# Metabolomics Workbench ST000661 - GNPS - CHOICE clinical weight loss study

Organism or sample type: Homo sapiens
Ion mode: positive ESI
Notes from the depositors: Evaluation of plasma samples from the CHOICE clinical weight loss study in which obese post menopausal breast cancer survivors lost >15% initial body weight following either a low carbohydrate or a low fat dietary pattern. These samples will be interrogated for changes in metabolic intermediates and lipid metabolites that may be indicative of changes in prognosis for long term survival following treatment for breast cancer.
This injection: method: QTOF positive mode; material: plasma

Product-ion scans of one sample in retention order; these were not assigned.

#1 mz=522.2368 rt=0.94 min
> '505.2093': 14
> '449.1794': 4
> '449.1508': 100
> '393.0923': 27
> '393.0770': 11
> '337.0267': 11
> '260.9901': 6
> '163.0231': 6

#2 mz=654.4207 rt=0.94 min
> '654.4260': 100
> '619.3834': 18
> '598.2172': 6
> '598.1868': 9
> '469.1452': 10
> '461.3628': 67
> '443.3489': 89
> '425.3488': 48
> '309.2870': 4
> '165.0905': 68

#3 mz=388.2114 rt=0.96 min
> '388.2119': 100
> '371.1988': 49
> '370.0420': 9
> '343.1514': 6
> '315.1522': 6
> '315.1319': 43
> '259.0779': 13
> '195.0448': 5
> '175.0177': 26
> '163.0741': 12

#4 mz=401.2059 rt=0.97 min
> '341.0969': 20
> '340.9633': 7
> '289.0669': 2
> '88.0789': 4
> '59.0647': 100

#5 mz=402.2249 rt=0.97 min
> '371.1997': 7
> '361.2140': 9
> '300.9926': 12
> '257.0227': 7
> '257.0038': 16
> '239.1292': 7
> '227.1325': 10
> '60.0835': 51
> '60.0690': 12
> '59.0651': 100

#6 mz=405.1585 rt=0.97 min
> '405.1602': 73
> '349.1324': 5
> '349.0961': 100
> '293.0374': 32
> '231.0771': 6
> '195.0562': 5
> '195.0363': 13
> '175.0150': 24
> '152.9887': 5
> '119.0244': 5

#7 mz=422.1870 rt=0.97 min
> '422.1864': 12
> '405.1633': 68
> '349.0950': 100
> '293.0333': 26
> '231.0792': 5
> '175.0139': 18
> '147.1140': 4

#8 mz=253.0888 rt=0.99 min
> '253.0900': 9
> '195.0356': 100
> '134.9794': 9
> '116.9689': 83
> '114.9535': 3
> '88.9377': 3
> '59.0626': 45

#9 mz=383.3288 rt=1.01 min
> '383.3339': 100
> '339.0163': 5
> '275.0126': 6
> '256.9988': 6
> '59.0646': 12
> '55.0540': 3

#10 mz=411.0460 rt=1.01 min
> '411.0406': 14
> '263.0961': 2
> '261.0448': 5
> '217.0194': 100

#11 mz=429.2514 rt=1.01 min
> '429.2570': 100
> '371.0509': 68
> '369.0589': 17
> '329.0048': 16
> '195.0378': 45
> '193.0188': 4
> '116.9676': 9
> '59.0688': 18
> '59.0628': 10

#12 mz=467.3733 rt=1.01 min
> '449.3596': 73
> '431.3488': 100
> '426.2054': 16
> '413.3318': 27
> '407.1631': 66
> '403.3751': 27
> '403.3559': 36
> '394.0844': 60
> '343.2657': 17
> '291.2280': 19

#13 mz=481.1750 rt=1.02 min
> '481.1766': 99
> '425.1113': 100
> '369.0498': 7
> '313.1213': 13
> '195.0413': 24
> '175.0150': 2
> '165.0318': 8
> '83.0491': 3

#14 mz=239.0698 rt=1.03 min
> '197.0945': 34
> '170.0773': 10
> '163.0769': 100
> '155.0878': 10
> '155.0425': 20
> '127.0884': 14
> '127.0534': 5
> '110.0224': 8
> '105.0396': 33
> '84.0493': 7

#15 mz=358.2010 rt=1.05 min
> '358.2014': 55
> '341.0948': 15
> '316.9608': 9
> '313.1472': 41
> '256.9659': 100
> '239.0704': 9
> '205.0870': 10
> '149.0221': 23
> '98.9778': 17
> '91.0569': 12

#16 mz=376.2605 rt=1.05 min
> '376.2598': 100
> '341.2657': 15
> '335.1245': 30
> '315.9875': 4
> '302.1910': 7
> '274.9216': 3
> '233.0541': 6

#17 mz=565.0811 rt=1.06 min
> '565.0833': 8
> '371.0570': 100
> '353.0399': 4
> '329.0075': 27
> '310.9999': 7
> '295.0089': 2
> '268.9474': 5
> '195.0370': 31
> '116.9682': 5

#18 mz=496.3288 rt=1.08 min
> '496.3314': 100
> '478.3180': 18
> '437.2178': 8
> '217.0255': 12
> '186.0718': 16
> '184.0724': 42
> '125.0188': 3
> '124.9983': 3

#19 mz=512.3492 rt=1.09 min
> '494.3898': 5
> '494.3270': 7
> '470.1561': 7
> '468.3600': 100
> '411.1406': 5
> '409.2928': 21
> '391.2807': 16
> '379.1296': 6
> '184.0721': 26
> '124.9983': 11

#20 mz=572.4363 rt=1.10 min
> '572.4378': 100
> '555.4153': 19
> '531.3406': 10
> '531.3146': 3
> '512.1516': 5
> '512.1371': 6
> '273.2453': 5
> '229.2126': 2
> '184.0733': 6
> '89.0614': 2

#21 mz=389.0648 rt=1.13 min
> '389.0607': 4
> '371.0554': 13
> '195.0363': 100
> '152.9900': 2
> '134.9796': 5
> '116.9687': 40

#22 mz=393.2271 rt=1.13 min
> '393.2265': 25
> '376.2615': 100
> '375.2903': 6
> '302.1871': 7
> '293.1898': 3
> '292.2059': 3
> '279.1616': 13
> '195.0396': 19
> '149.0239': 34
> '116.9685': 12

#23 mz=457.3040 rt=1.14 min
> '457.3039': 100
> '399.2477': 12
> '397.2283': 3
> '59.0641': 41

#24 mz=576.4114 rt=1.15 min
> '576.4084': 100
> '559.4018': 4
> '559.3832': 21
> '447.2524': 8
> '277.2174': 13
> '185.0836': 7
> '184.0695': 9
> '133.0867': 8
> '104.1081': 4
> '57.0720': 8

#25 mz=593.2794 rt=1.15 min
> '593.2780': 48
> '399.2540': 9
> '195.0363': 100
> '116.9686': 12

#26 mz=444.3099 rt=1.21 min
> '399.2508': 100
> '299.1561': 42
> '277.2153': 3
> '199.0714': 12
> '101.0992': 8

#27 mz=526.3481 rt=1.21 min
> '526.3426': 22
> '508.3260': 3
> '508.2865': 4
> '467.2714': 3
> '385.2750': 100
> '354.2783': 3
> '145.0990': 2
> '135.1183': 2
> '119.0890': 2
> '93.0754': 2

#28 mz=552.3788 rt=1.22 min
> '494.3270': 100
> '476.3130': 17
> '417.2422': 8
> '184.0705': 24
> '135.1142': 3
> '104.1083': 12

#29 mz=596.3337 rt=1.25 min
> '596.3328': 100
> '578.2538': 1
> '536.2593': 1
> '402.1993': 2
> '286.1132': 1
> '197.9848': 2
> '196.0373': 1
> '195.0387': 2
> '184.0729': 45
> '124.9993': 2

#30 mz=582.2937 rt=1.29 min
> '582.2908': 100
> '526.2742': 15
> '523.2266': 32
> '343.2011': 12
> '300.0663': 7
> '162.9477': 2
> '104.1098': 6

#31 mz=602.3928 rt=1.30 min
> '602.3927': 10
> '544.3417': 100
> '542.3207': 2
> '526.3331': 6
> '184.0733': 11
> '104.1075': 4

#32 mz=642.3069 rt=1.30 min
> '642.3090': 100
> '582.2899': 28
> '582.2427': 2
> '539.1989': 4
> '526.2634': 8
> '523.2132': 7
> '479.1931': 3
> '343.1976': 13
> '162.9477': 1
> '104.1098': 4

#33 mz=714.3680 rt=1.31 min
> '714.3700': 11
> '520.3405': 100
> '502.3301': 5
> '184.0735': 10
> '104.1083': 2

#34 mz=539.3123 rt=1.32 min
> '539.3145': 100
> '509.7767': 7
> '502.3310': 23
> '455.1855': 11
> '337.2762': 5
> '319.1930': 5
> '184.0739': 40
> '166.0616': 7
> '125.0002': 9
> '104.1086': 9

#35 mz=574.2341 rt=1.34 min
> '574.2365': 100
> '368.0648': 29
> '353.1884': 4
> '304.0952': 7
> '204.0410': 14
> '184.0749': 5
> '176.0100': 18
> '165.0273': 2
> '147.0195': 2
> '135.0220': 4

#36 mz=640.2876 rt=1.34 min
> '640.2906': 100
> '580.2595': 4
> '580.1661': 8
> '579.3696': 4
> '542.3106': 7
> '537.1930': 45
> '524.1079': 3
> '483.2444': 4
> '262.0823': 10
> '203.0057': 6

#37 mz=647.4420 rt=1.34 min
> '647.4418': 100
> '630.2712': 1
> '629.3419': 4
> '629.2731': 9
> '551.3007': 4
> '550.3113': 9
> '455.1792': 1
> '195.0290': 2
> '104.1087': 19

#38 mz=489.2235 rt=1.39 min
> '489.2299': 100
> '429.0016': 3
> '377.0893': 5
> '294.9951': 9
> '256.9645': 6
> '237.0856': 15
> '195.0370': 12
> '59.0635': 82

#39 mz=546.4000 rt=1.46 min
> '546.3968': 98
> '529.3738': 33
> '528.3461': 15
> '403.2322': 10
> '291.2348': 8
> '247.2058': 5
> '184.0733': 100
> '133.0874': 6
> '124.9999': 5
> '104.1078': 5

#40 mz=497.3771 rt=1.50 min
> '479.3344': 7
> '185.0769': 33
> '184.0739': 100
> '125.0004': 5
> '86.0985': 3

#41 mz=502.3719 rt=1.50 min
> '485.3490': 100
> '461.1905': 59
> '443.2708': 34
> '359.2107': 44
> '319.2823': 12
> '313.2843': 12
> '291.2351': 24
> '247.2039': 10
> '232.9837': 13
> '133.0855': 14

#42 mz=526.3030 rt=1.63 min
> '526.3044': 100
> '202.9993': 8
> '184.0720': 36
> '125.0072': 10
> '104.1070': 15

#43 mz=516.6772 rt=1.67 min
> '499.3669': 55
> '498.3787': 23
> '486.7799': 80
> '480.3404': 30
> '479.3310': 60
> '478.3362': 44
> '359.2174': 42
> '184.0735': 32
> '162.9475': 34
> '104.1078': 100

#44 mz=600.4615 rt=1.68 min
> '583.4415': 20
> '518.3214': 100
> '497.2248': 9
> '459.2460': 33
> '437.2104': 15
> '437.1974': 7
> '313.2712': 10
> '262.0799': 7
> '105.1103': 20
> '104.1088': 97

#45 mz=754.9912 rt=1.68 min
> '754.9951': 100
> '522.3702': 1
> '518.3165': 17
> '496.3399': 42
> '459.2495': 12
> '184.0755': 7
> '104.1061': 6

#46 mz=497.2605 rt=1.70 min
> '479.3336': 41
> '478.3307': 3
> '420.2599': 3
> '314.2779': 5
> '185.0765': 28
> '184.0735': 100
> '125.0009': 7
> '105.1116': 6
> '104.1083': 23
> '86.0971': 5

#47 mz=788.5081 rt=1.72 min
> '788.5112': 100
> '730.4665': 3
> '728.3132': 20
> '594.4134': 2
> '594.3773': 20
> '594.3046': 2
> '545.3336': 2
> '475.2245': 2
> '184.0730': 7
> '104.1088': 3

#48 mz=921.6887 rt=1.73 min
> '921.6965': 100
> '727.3765': 4
> '523.3574': 2
> '426.3566': 43
> '400.3562': 1
> '184.0805': 1
> '104.1079': 5

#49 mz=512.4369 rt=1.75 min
> '495.3884': 100
> '477.3879': 22
> '441.3754': 30
> '431.3962': 17
> '327.2899': 17
> '257.2463': 19
> '186.0805': 32
> '185.0757': 65
> '184.0722': 87
> '133.0842': 23

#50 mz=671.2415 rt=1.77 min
> '671.2478': 49
> '477.2193': 3
> '228.9983': 3
> '195.0364': 100
> '116.9678': 11

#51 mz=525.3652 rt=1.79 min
> '525.3671': 100
> '507.3557': 13
> '504.3465': 10
> '195.0355': 1
> '186.0772': 9
> '185.0758': 9
> '184.0732': 28
> '124.9993': 6
> '105.1121': 1
> '104.1091': 5

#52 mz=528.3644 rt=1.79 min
> '528.3661': 100
> '498.7846': 6
> '469.3290': 4
> '469.2914': 56
> '425.2763': 4
> '425.2587': 6
> '387.2880': 3
> '345.3008': 7
> '339.2870': 3
> '104.1093': 8

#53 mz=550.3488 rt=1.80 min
> '550.3497': 100
> '491.2531': 6
> '435.1835': 2
> '435.1649': 3
> '379.1076': 3
> '184.0739': 68
> '183.0406': 3
> '124.9989': 3
> '86.0979': 2
> '59.0632': 4

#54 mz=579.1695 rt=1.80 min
> '579.1696': 100
> '549.1571': 45
> '497.1242': 3
> '433.1644': 2
> '433.1401': 2
> '335.2082': 4
> '335.1805': 2
> '279.1116': 6
> '223.0534': 4
> '117.0100': 15

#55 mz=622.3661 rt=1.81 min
> '622.3709': 100
> '620.3660': 3
> '563.2792': 2
> '562.3023': 3
> '560.3062': 4
> '522.3538': 3
> '506.2949': 5
> '428.0215': 4
> '232.9832': 3
> '184.0728': 39

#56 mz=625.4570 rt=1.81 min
> '625.4557': 100
> '536.4297': 2
> '528.3043': 3
> '237.0831': 2
> '195.0394': 1
> '184.0738': 6
> '104.1074': 17
> '86.0996': 1

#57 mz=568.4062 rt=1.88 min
> '568.4045': 18
> '510.3577': 100
> '509.2684': 5
> '508.3451': 3
> '507.2157': 4
> '492.3582': 2
> '492.3401': 8
> '184.0740': 20
> '125.0039': 3
> '104.1075': 3

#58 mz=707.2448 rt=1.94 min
> '707.2484': 100
> '513.2170': 47
> '457.1524': 98
> '445.0278': 5
> '427.0132': 44
> '324.9045': 7
> '232.9831': 3
> '217.0181': 6

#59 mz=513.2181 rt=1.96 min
> '513.2197': 54
> '494.3324': 7
> '457.1539': 100
> '250.9949': 4
> '250.9517': 2
> '232.9841': 14
> '186.0813': 3
> '184.0704': 3

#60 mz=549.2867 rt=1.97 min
> '490.2443': 82
> '489.2338': 29
> '435.1710': 32
> '229.0059': 11
> '185.0818': 5
> '184.0726': 25
> '105.1148': 6
> '104.1075': 34
> '59.0783': 28
> '59.0628': 100

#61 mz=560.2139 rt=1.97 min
> '560.2186': 100
> '478.1783': 4
> '419.3130': 4
> '354.0486': 79
> '308.0880': 17
> '290.0764': 22
> '262.0440': 13
> '184.0714': 8
> '165.0322': 5
> '161.9965': 5

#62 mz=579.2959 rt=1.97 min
> '579.2955': 100
> '549.3199': 2
> '510.3501': 5
> '497.2581': 5
> '465.1735': 13
> '435.1664': 3
> '229.0027': 1
> '117.0329': 2
> '59.0642': 17

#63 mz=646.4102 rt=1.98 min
> '646.4131': 100
> '587.3354': 5
> '586.2830': 5
> '549.3433': 6
> '548.3088': 3
> '543.1938': 4
> '184.0730': 43
> '104.1059': 3

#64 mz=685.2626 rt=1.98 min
> '685.2605': 51
> '491.3668': 2
> '435.1576': 2
> '429.0907': 4
> '195.0367': 100
> '116.9690': 8

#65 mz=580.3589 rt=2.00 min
> '580.3600': 100
> '578.5197': 2
> '522.3586': 2
> '522.3452': 2
> '466.1821': 2
> '465.1738': 2
> '417.2021': 1
> '184.0739': 33
> '125.0011': 1
> '59.0654': 2

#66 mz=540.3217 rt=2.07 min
> '540.3229': 100
> '523.4474': 10
> '523.4313': 6
> '505.4305': 12
> '505.4202': 9
> '480.1683': 6
> '372.0538': 3
> '104.1084': 12

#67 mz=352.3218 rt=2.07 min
> '352.3255': 100
> '335.2930': 77
> '334.2124': 15
> '293.0032': 37
> '240.1707': 10
> '232.9810': 45
> '221.1858': 6
> '148.8887': 26
> '123.1198': 7
> '95.0889': 12

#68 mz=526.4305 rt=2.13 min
> '526.4293': 40
> '509.3955': 14
> '509.1849': 11
> '508.3045': 5
> '485.2881': 18
> '327.1927': 7
> '186.0761': 20
> '185.0763': 45
> '184.0732': 100
> '125.0015': 6

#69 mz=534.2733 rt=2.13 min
> '534.2759': 38
> '489.2198': 5
> '478.2134': 3
> '433.1528': 100
> '377.0910': 15
> '335.1795': 3
> '321.0295': 7
> '244.9982': 5

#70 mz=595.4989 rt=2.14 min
> '577.4861': 100
> '559.4751': 73
> '535.3594': 24
> '535.2975': 23
> '535.1971': 19
> '435.3431': 14
> '401.2202': 11
> '401.1971': 64
> '375.3555': 20
> '184.0737': 43

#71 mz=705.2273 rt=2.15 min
> '705.2300': 93
> '511.1998': 100
> '455.1370': 25
> '217.0175': 51

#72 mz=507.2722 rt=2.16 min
> '490.2212': 100
> '434.1589': 32
> '433.1563': 9
> '378.0945': 77
> '377.0915': 59
> '322.0318': 23
> '321.0311': 34
> '195.0376': 7
> '148.0217': 4
> '147.0207': 11

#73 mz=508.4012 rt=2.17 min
> '491.2239': 100
> '435.1638': 28
> '434.1703': 8
> '379.1010': 73
> '378.0982': 31
> '323.0343': 19
> '322.0364': 14
> '321.0291': 8
> '184.0748': 20
> '104.1089': 29

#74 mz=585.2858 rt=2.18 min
> '585.2815': 100
> '544.3452': 17
> '525.1548': 21
> '524.9922': 13
> '524.9700': 29
> '391.0757': 14
> '372.0456': 23
> '195.0391': 17
> '195.0289': 11
> '97.0777': 36

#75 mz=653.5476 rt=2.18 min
> '653.5432': 100
> '609.3258': 7
> '593.4059': 19
> '593.2196': 8
> '552.4349': 10
> '459.3497': 17
> '195.0396': 16
> '185.0771': 8
> '184.0756': 29
> '59.0633': 15

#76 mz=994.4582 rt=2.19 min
> '994.4548': 43
> '546.3553': 8
> '506.2335': 21
> '489.2156': 100
> '433.1539': 50
> '377.1080': 7
> '377.0918': 11
> '104.1019': 7

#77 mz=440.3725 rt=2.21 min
> '440.3701': 94
> '405.3372': 19
> '399.1707': 14
> '387.3253': 17
> '380.2776': 34
> '363.1465': 30
> '339.2736': 35
> '339.2359': 18
> '298.2000': 22
> '279.2168': 100

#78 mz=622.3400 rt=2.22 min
> '622.3402': 100
> '562.3263': 13
> '562.2205': 4
> '506.2951': 12
> '503.2471': 4
> '459.2201': 6
> '428.0113': 9
> '427.0111': 5
> '184.0726': 4
> '104.1073': 4

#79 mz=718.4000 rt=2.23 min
> '677.3827': 2
> '660.4345': 4
> '659.3786': 4
> '659.3357': 5
> '658.3539': 3
> '524.3712': 100
> '506.3676': 4
> '184.0728': 39

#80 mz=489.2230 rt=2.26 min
> '489.2264': 100
> '433.1680': 3
> '429.0194': 5
> '387.1346': 6
> '321.0197': 4
> '294.9982': 22
> '250.9918': 4
> '232.9832': 43
> '148.8883': 6
> '146.8715': 3

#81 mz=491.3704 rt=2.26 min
> '491.3716': 100
> '433.2659': 17
> '431.1789': 5
> '417.1569': 12
> '317.1028': 5
> '235.0817': 29
> '233.9860': 11
> '232.9805': 4
> '195.0383': 31
> '59.0621': 2

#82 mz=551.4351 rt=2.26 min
> '551.4334': 75
> '491.2299': 42
> '490.2356': 13
> '439.1469': 5
> '431.1066': 8
> '313.1989': 18
> '295.2206': 9
> '295.1954': 100
> '195.0306': 3
> '184.0751': 5

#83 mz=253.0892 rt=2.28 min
> '253.0900': 7
> '195.0366': 100
> '134.9795': 6
> '116.9683': 78
> '114.9534': 4
> '88.9378': 3
> '59.0638': 42

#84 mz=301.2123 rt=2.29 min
> '301.2090': 100
> '187.1018': 21
> '180.9717': 5

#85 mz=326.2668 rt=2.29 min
> '309.2294': 29
> '309.1649': 15
> '308.2611': 100
> '264.2644': 41
> '211.2028': 18
> '140.0678': 15
> '107.0890': 13
> '93.0726': 16
> '82.0670': 4
> '59.0540': 3

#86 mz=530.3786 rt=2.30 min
> '530.3823': 35
> '507.2434': 4
> '507.2239': 3
> '489.2236': 100
> '489.1721': 4
> '471.3046': 28
> '251.0015': 4
> '233.0020': 7
> '232.9809': 25
> '161.0172': 4

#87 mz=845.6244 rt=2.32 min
> '845.6199': 100
> '785.4174': 14
> '729.4039': 4
> '651.4357': 60
> '650.4630': 5
> '650.4355': 8
> '184.0740': 8

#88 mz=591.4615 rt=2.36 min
> '591.4635': 100
> '574.3806': 3
> '573.4467': 18
> '556.3896': 3
> '555.4584': 3
> '554.8602': 3
> '545.4589': 6
> '531.3257': 4
> '339.2487': 7
> '311.2220': 3

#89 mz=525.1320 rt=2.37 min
> '522.7195': 6
> '507.3673': 26
> '506.3616': 49
> '447.2927': 3
> '341.3067': 5
> '185.0760': 7
> '184.0737': 100
> '125.0005': 9
> '104.1083': 18
> '86.0980': 5

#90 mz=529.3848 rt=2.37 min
> '529.3898': 100
> '470.3071': 81
> '427.0098': 7
> '346.3157': 11
> '341.3095': 3
> '259.1185': 6
> '195.0384': 40
> '184.0717': 20
> '104.1063': 12

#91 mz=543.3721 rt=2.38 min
> '513.8113': 42
> '506.3613': 100
> '506.2904': 18
> '503.2483': 16
> '459.2193': 25
> '447.2197': 18
> '341.3075': 23
> '240.0999': 10
> '162.9476': 17
> '104.1081': 68

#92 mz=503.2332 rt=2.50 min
> '503.2329': 66
> '433.1525': 57
> '377.0959': 100
> '321.2077': 14
> '321.0320': 69
> '319.1896': 9
> '175.0269': 6
> '175.0136': 11
> '147.0213': 19

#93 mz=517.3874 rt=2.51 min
> '517.3854': 100
> '459.2799': 28
> '301.2288': 4
> '239.1571': 14
> '237.1498': 6
> '235.0765': 17
> '232.9846': 4
> '195.0357': 13
> '187.0509': 3
> '148.8906': 3

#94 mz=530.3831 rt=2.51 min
> '530.3757': 100
> '489.1773': 22
> '471.3099': 63
> '217.0256': 2
> '104.1130': 4

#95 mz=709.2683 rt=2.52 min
> '709.2700': 93
> '691.2566': 4
> '625.4706': 3
> '515.2307': 2
> '445.0260': 13
> '427.0114': 100
> '342.9112': 2
> '324.9062': 11
> '232.9840': 7

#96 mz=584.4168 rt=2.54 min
> '567.3698': 2
> '220.1780': 74
> '219.1749': 100
> '203.1446': 2
> '163.1110': 3

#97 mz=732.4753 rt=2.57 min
> '732.4827': 100
> '673.4064': 21
> '672.4304': 4
> '660.2910': 4
> '634.4235': 2
> '613.3487': 5
> '549.4109': 14
> '489.3575': 17
> '449.9953': 4
> '184.0707': 2

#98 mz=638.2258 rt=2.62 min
> '582.2468': 100
> '581.2429': 29
> '526.1850': 29
> '525.1795': 12
> '470.1207': 4
> '469.1169': 3
> '394.0898': 6
> '393.0865': 7
> '338.0295': 5
> '337.0248': 9

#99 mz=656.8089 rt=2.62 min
> '656.8138': 8
> '654.3369': 9
> '639.3119': 100
> '637.3047': 54
> '583.2469': 30
> '582.2480': 9
> '581.2420': 19
> '527.1817': 7
> '526.1826': 4
> '525.1809': 8

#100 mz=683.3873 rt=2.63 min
> '642.3168': 12
> '638.3093': 100
> '637.3022': 16
> '582.2453': 53
> '581.2443': 17
> '526.1819': 16
> '525.1926': 5
> '498.2225': 8
> '393.0878': 6
> '219.1783': 6

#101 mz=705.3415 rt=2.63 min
> '705.3396': 100
> '675.2800': 4
> '581.2414': 2
> '184.0814': 4
> '69.0484': 21

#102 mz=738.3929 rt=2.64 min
> '738.3941': 100
> '736.2862': 4
> '659.2927': 8
> '637.3052': 78
> '581.2415': 30
> '525.1887': 8
> '337.0236': 2
> '102.1293': 3
> '102.0929': 11
> '101.0730': 2

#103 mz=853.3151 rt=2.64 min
> '853.3158': 100
> '659.2875': 50
> '659.2258': 2
> '217.0184': 28

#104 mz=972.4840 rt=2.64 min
> '972.4835': 20
> '654.3326': 28
> '637.3068': 100
> '581.2425': 15

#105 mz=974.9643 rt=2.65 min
> '974.9539': 73
> '966.4462': 4
> '659.2890': 73
> '654.3323': 12
> '640.3170': 3
> '639.3156': 5
> '638.3094': 7
> '637.3066': 100
> '581.2441': 20
> '525.1788': 4

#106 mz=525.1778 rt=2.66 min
> '525.1818': 100
> '523.5507': 2
> '506.3557': 14
> '469.1165': 24
> '337.0242': 6
> '239.0417': 3
> '185.0759': 3
> '184.0767': 7
> '175.0149': 2
> '83.0652': 2

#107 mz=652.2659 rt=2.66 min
> '650.1721': 9
> '644.3261': 27
> '637.3085': 75
> '184.0720': 100

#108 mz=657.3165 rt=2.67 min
> '640.3141': 100
> '639.3121': 11
> '638.3109': 19
> '637.3077': 24
> '584.2527': 30
> '583.2507': 12
> '582.2452': 8
> '581.2430': 8
> '528.1874': 7
> '527.1859': 3

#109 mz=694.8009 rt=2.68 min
> '694.8088': 18
> '686.2927': 10
> '675.5497': 2
> '656.2780': 6
> '637.3066': 22
> '634.4520': 7
> '581.2485': 16
> '579.5375': 100
> '525.1804': 3

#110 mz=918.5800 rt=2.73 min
> '918.5800': 72
> '874.4722': 4
> '874.3776': 3
> '860.5552': 3
> '855.5266': 3
> '637.3067': 100
> '581.2434': 27
> '525.1971': 3
> '282.2826': 3

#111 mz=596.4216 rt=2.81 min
> '596.4165': 97
> '560.4774': 6
> '543.3740': 16
> '538.4097': 6
> '468.3639': 10
> '403.3577': 100
> '402.1990': 23
> '319.2071': 5
> '194.0644': 5
> '137.0592': 24

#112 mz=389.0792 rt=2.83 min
> '371.0549': 17
> '329.0063': 2
> '195.0360': 100
> '152.9891': 2
> '134.9785': 5
> '116.9684': 34

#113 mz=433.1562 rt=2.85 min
> '433.1543': 80
> '414.9566': 4
> '377.0960': 100
> '372.9530': 11
> '321.0258': 48
> '238.9985': 21
> '237.0853': 13
> '195.0315': 20
> '175.0063': 6
> '116.9690': 9

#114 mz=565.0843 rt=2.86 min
> '565.0817': 9
> '371.0545': 100
> '353.0422': 3
> '329.0074': 17
> '310.9964': 7
> '268.9501': 4
> '195.0355': 31
> '116.9678': 3

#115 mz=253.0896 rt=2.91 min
> '253.0893': 10
> '195.0357': 100
> '152.9913': 3
> '134.9778': 4
> '116.9683': 71
> '114.9526': 3
> '88.9397': 3
> '59.0637': 39

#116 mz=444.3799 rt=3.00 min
> '444.3785': 60
> '391.3568': 36
> '59.0643': 100

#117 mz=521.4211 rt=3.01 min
> '521.4138': 100
> '505.0981': 42
> '503.4218': 56
> '283.0456': 21
> '239.1580': 10
> '223.1675': 28
> '195.0354': 35
> '59.0662': 5

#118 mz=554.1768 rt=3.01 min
> '519.1516': 8
> '429.0810': 7
> '371.1010': 100
> '355.0693': 69
> '299.0644': 3
> '281.0534': 15
> '266.9951': 16
> '223.0863': 2
> '223.0618': 18
> '207.0293': 8
